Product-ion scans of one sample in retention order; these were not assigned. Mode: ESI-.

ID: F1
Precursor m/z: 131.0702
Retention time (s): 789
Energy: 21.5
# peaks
1) mass = 113.925 | y = 100
2) mass = 131.070 | y = 64
3) mass = 87.044 | y = 56
4) mass = 99.925 | y = 32
5) mass = 85.065 | y = 22
6) mass = 103.098 | y = 9
END

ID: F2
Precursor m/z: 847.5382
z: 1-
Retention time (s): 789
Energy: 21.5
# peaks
1) mass = 847.547 | y = 100
2) mass = 405.243 | y = 5
3) mass = 241.013 | y = 5
4) mass = 279.232 | y = 3
5) mass = 829.432 | y = 3
6) mass = 567.295 | y = 2
7) mass = 449.226 | y = 2
8) mass = 841.964 | y = 2
9) mass = 369.777 | y = 2
10) mass = 190.865 | y = 2
END

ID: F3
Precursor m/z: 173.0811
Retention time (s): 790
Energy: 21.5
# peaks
1) mass = 173.081 | y = 100
2) mass = 111.080 | y = 61
3) mass = 129.091 | y = 10
4) mass = 116.927 | y = 8
5) mass = 59.012 | y = 6
6) mass = 127.111 | y = 4
7) mass = 51.899 | y = 4
END

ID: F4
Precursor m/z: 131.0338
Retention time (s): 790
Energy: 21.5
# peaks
1) mass = 113.925 | y = 100
2) mass = 87.044 | y = 64
3) mass = 71.061 | y = 54
4) mass = 131.034 | y = 28
5) mass = 85.064 | y = 25
6) mass = 99.924 | y = 24
7) mass = 108.853 | y = 9
8) mass = 86.027 | y = 9
END

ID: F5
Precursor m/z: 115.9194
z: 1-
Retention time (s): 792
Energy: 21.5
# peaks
1) mass = 115.919 | y = 100
2) mass = 99.924 | y = 11
END

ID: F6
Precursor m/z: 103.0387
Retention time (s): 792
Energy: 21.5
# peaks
1) mass = 57.033 | y = 100
2) mass = 103.039 | y = 26
3) mass = 59.049 | y = 22
4) mass = 51.944 | y = 9
END

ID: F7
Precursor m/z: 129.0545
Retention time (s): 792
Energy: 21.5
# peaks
1) mass = 85.028 | y = 100
2) mass = 129.054 | y = 54
3) mass = 99.924 | y = 51
END

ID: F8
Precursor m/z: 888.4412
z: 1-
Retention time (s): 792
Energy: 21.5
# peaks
1) mass = 580.202 | y = 100
2) mass = 579.201 | y = 87
3) mass = 796.428 | y = 67
4) mass = 214.048 | y = 41
5) mass = 536.216 | y = 36
6) mass = 535.212 | y = 35
7) mass = 476.279 | y = 25
8) mass = 493.173 | y = 22
9) mass = 78.958 | y = 21
10) mass = 196.036 | y = 18
11) mass = 856.405 | y = 17
12) mass = 790.695 | y = 17
13) mass = 859.570 | y = 16
14) mass = 289.709 | y = 16
15) mass = 308.317 | y = 16
16) mass = 183.983 | y = 15
17) mass = 188.853 | y = 15
END

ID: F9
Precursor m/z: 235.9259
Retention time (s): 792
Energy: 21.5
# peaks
1) mass = 178.040 | y = 100
2) mass = 176.024 | y = 83
3) mass = 91.930 | y = 21
4) mass = 174.009 | y = 18
5) mass = 177.145 | y = 10
END

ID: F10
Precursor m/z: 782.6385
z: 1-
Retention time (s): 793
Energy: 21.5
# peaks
1) mass = 722.617 | y = 100
END

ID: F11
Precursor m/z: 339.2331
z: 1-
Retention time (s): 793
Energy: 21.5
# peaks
1) mass = 339.233 | y = 100
2) mass = 163.112 | y = 3
END

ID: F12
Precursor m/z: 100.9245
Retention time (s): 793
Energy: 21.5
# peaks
1) mass = 100.932 | y = 100
2) mass = 99.924 | y = 31
3) mass = 100.925 | y = 28
4) mass = 100.966 | y = 1
5) mass = 100.902 | y = 1
END

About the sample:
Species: Solanum lycopersicum
Mass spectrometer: Thermo Q Exactive Plus Orbitrap
Preparation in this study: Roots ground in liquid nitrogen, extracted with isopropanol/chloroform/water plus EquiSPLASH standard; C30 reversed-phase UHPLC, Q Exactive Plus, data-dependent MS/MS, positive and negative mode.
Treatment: control (no waterlogging)
Strain: Moneymaker
Extract: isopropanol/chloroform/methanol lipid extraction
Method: C30 reversed phase, negative mode
Material: roots
Project: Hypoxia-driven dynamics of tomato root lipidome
